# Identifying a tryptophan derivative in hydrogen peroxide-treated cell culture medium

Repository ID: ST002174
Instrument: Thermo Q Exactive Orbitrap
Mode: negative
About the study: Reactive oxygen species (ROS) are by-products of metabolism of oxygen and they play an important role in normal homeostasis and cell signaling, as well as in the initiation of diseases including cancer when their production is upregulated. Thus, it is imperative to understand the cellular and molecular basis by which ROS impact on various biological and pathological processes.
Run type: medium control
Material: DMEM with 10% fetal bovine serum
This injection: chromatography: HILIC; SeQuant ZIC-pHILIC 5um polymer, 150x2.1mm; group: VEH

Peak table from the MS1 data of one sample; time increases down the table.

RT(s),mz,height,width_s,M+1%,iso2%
645,112.0506,2.9e4,12,-,-
645,203.0280,2.6e4,9,-,-
645,264.1017,2.5e4,8,-,-
645,270.0654,2.1e4,12,-,-
647,271.1025,1.1e5,9,-,-
647,223.0834,6.1e4,12,-,-
647,297.0267,3.3e4,7,-,-
647,293.0158,3.2e4,11,-,-
647,188.0201,2.1e4,11,-,-
649,152.0432,9.4e4,12,-,-
649,91.0389,8.6e4,8,-,-
649,165.0578,8.5e4,13,-,-
649,310.1257,4.3e4,12,-,-
649,88.0546,3.3e4,12,-,-
649,108.0192,2.8e4,14,-,-
649,150.0664,2.7e4,16,-,-
649,185.1540,2.7e4,33,-,-
649,221.0768,2.6e4,11,-,-
649,369.9941,2.5e4,8,-,-
649,180.0247,2.4e4,12,-,-
649,283.1137,2.2e4,8,-,-
650,121.0523,3.3e4,11,-,-
650,376.1018,2.7e4,13,-,-
650,200.0535,2.4e4,12,-,-
650,295.1024,2.4e4,12,-,-
650,192.0359,2.3e4,7,-,-
651,165.0561,1.1e5,10,-,-
651,88.0541,4.6e4,14,-,-
651,93.0178,4.6e4,31,-,-
651,146.9650,2.5e4,13,-,-
651,118.0401,2.1e4,12,-,-
653,96.9763,1.8e5,27,-,-
653,286.9121,1.1e5,12,-,-
653,241.0117,8.9e4,12,-,-
653,194.9392,4.2e4,12,-,-
653,288.9091,4.1e4,12,-,-
653,223.9038,3.1e4,7,-,-
653,105.0448,2.7e4,20,-,-
653,221.9069,2.5e4,9,-,-
653,122.9665,2.3e4,17,-,-
655,154.9465,1.6e5,15,-,-
655,164.9796,1.1e5,11,8,-
655,173.9567,9.0e4,15,13,-
655,232.9244,8.9e4,15,-,-
655,91.0494,8.3e4,14,-,-
655,94.9626,7.3e4,18,-,-
655,116.9275,6.8e4,7,-,-
655,194.9052,5.4e4,8,-,-
655,88.0242,4.7e4,11,-,-
655,93.0447,3.6e4,12,-,-
655,313.9311,3.6e4,13,-,-
655,122.0348,3.3e4,12,-,-
655,121.0041,3.3e4,10,-,-
655,120.0556,3.3e4,18,-,-
655,166.9565,2.4e4,14,-,-
655,191.0191,2.3e4,15,-,-
656,176.0434,1.4e5,12,-,-
656,235.9534,1.3e5,17,-,-
656,236.0773,1.1e5,19,-,-
656,174.9540,6.2e4,13,-,-
656,163.0619,5.5e4,18,-,-
656,136.0506,4.7e4,17,-,-
656,268.1038,4.2e4,8,-,-
656,121.0510,3.7e4,18,-,-
656,340.1251,2.8e4,8,-,-
656,110.0713,2.6e4,19,-,-
656,162.9592,2.3e4,10,-,-
657,162.0693,1.4e5,17,-,-
657,185.0546,1.2e5,11,-,-
657,132.0557,7.5e4,17,-,-
657,162.0756,6.1e4,17,-,-
657,141.0160,6.0e4,14,-,-
657,145.0511,4.5e4,17,-,-
657,139.9836,3.9e4,13,-,-
657,156.9421,3.4e4,18,-,-
657,131.0353,3.4e4,18,-,-
657,84.9501,2.8e4,27,-,-
657,186.0779,2.5e4,17,-,-
657,134.9721,2.3e4,13,-,-
657,336.8987,2.2e4,23,-,-
657,130.0400,2.2e4,17,-,-
658,334.1260,1.3e5,14,13,-
658,343.1371,1.3e5,12,7,-
658,359.1201,8.5e4,8,-,-
658,82.9530,7.5e4,23,-,-
658,328.0277,6.8e4,15,-,-
658,337.0391,6.5e4,14,-,-
658,85.0284,5.2e4,41,-,-
658,137.0347,4.3e4,35,-,-
658,153.0160,3.4e4,12,-,-
658,149.0446,2.1e4,36,-,-
660,266.0883,1.3e5,12,-,-
660,100.0556,3.6e4,15,-,-
660,155.0584,3.4e4,17,-,-
660,293.0104,2.4e4,18,-,-
660,186.0514,2.3e4,13,-,-
661,143.0341,9.6e4,20,-,-
661,119.0340,8.0e4,17,-,-
661,170.9961,4.5e4,33,-,-
661,360.0112,2.5e4,11,-,-
